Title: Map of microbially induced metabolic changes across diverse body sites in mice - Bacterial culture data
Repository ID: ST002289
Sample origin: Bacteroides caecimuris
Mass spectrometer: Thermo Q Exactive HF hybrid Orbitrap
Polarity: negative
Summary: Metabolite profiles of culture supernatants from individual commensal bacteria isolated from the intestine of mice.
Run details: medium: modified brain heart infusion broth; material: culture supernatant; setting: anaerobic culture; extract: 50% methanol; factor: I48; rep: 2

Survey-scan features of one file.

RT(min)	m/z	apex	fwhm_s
3.16	471.171	8.2e4	11
3.17	327.027	1.4e4	10
3.18	106.041	1.3e4	10
3.20	342.986	4.2e4	11
3.20	295.090	2.8e4	8
3.20	138.019	2.5e4	8
3.20	160.061	1.9e4	14
3.21	84.990	6.9e4	5
3.21	311.048	4.2e4	11
3.21	184.934	4.0e4	21
3.21	312.119	3.4e4	6
3.21	137.891	2.1e4	15
3.21	375.139	1.8e4	9
3.21	89.008	1.7e4	4
3.21	181.939	1.6e4	21
3.21	347.108	1.5e4	8
3.21	244.058	1.4e4	17
3.21	224.017	1.3e4	10
3.21	137.024	1.3e4	7
3.22	139.944	7.9e4	16
3.22	124.001	5.4e4	5
3.22	100.926	4.0e4	5
3.22	334.100	2.4e4	7
3.22	100.914	2.1e4	6
3.22	191.007	2.0e4	5
3.22	145.931	2.0e4	6
3.22	286.014	1.8e4	4
3.22	151.996	1.7e4	6
3.23	169.025	5.1e4	5
3.23	139.001	3.6e4	15
3.23	132.900	3.6e4	14
3.23	257.982	1.6e4	12
3.23	144.066	1.4e4	55
3.24	133.014	1.2e5	12
3.24	135.894	8.0e4	14
3.24	110.035	4.1e4	8
3.26	89.040	5.0e4	4
3.26	115.943	2.3e4	4
3.26	144.955	1.6e4	3
3.26	110.024	1.5e4	19
3.27	68.014	1.0e5	72
3.27	73.029	6.7e4	16
3.27	361.087	6.1e4	21
3.27	89.008	5.3e4	7
3.27	244.847	4.5e4	11
3.27	312.835	4.1e4	18
3.27	442.911	2.5e4	4
3.27	128.928	2.0e4	11
3.27	245.065	2.0e4	19
3.27	236.816	1.7e4	10
3.27	235.819	1.4e4	9
3.27	200.055	1.3e4	19
3.28	234.819	6.1e4	12
3.28	214.107	4.5e4	8
3.28	201.858	3.8e4	11
3.28	194.905	3.2e4	19
3.28	146.927	2.8e4	4
3.28	363.103	2.4e4	21
3.28	115.897	2.3e4	3
3.28	291.071	1.9e4	5
3.28	186.954	1.9e4	5
3.28	144.890	1.8e4	3
3.28	182.988	1.7e4	5
3.28	198.863	1.5e4	17
3.29	89.009	8.2e4	7
3.30	319.077	1.9e4	9
3.30	245.982	1.7e4	32
3.30	144.955	1.6e4	6
3.30	284.931	1.4e4	6
3.30	297.732	1.3e4	25
3.31	230.102	3.4e4	8
3.31	100.926	2.8e4	4
3.31	469.155	2.8e4	8
3.31	115.943	2.0e4	6
3.31	251.921	1.9e4	24
3.31	244.849	1.5e4	26
3.31	246.846	1.4e4	28
3.32	100.952	4.8e4	3
3.32	455.140	2.5e4	8
3.32	309.108	2.4e4	10
3.33	100.914	3.6e4	3
3.33	204.050	2.7e4	9
3.33	310.103	2.4e4	8
3.34	144.959	5.3e4	17
3.34	89.017	1.5e4	3
3.36	263.102	2.2e4	11
3.36	293.074	1.9e4	10
3.36	337.100	1.7e4	9
3.36	279.058	1.6e4	10
3.36	243.043	1.3e4	7
3.37	89.008	9.7e4	5
3.37	189.949	5.2e4	26
3.37	261.063	1.9e4	7
3.37	115.897	1.9e4	7
3.37	250.107	1.8e4	8
3.37	353.134	1.4e4	9
3.37	144.890	1.4e4	5
3.37	90.028	1.3e4	9
3.38	117.928	4.5e4	12
3.38	229.032	3.0e4	23
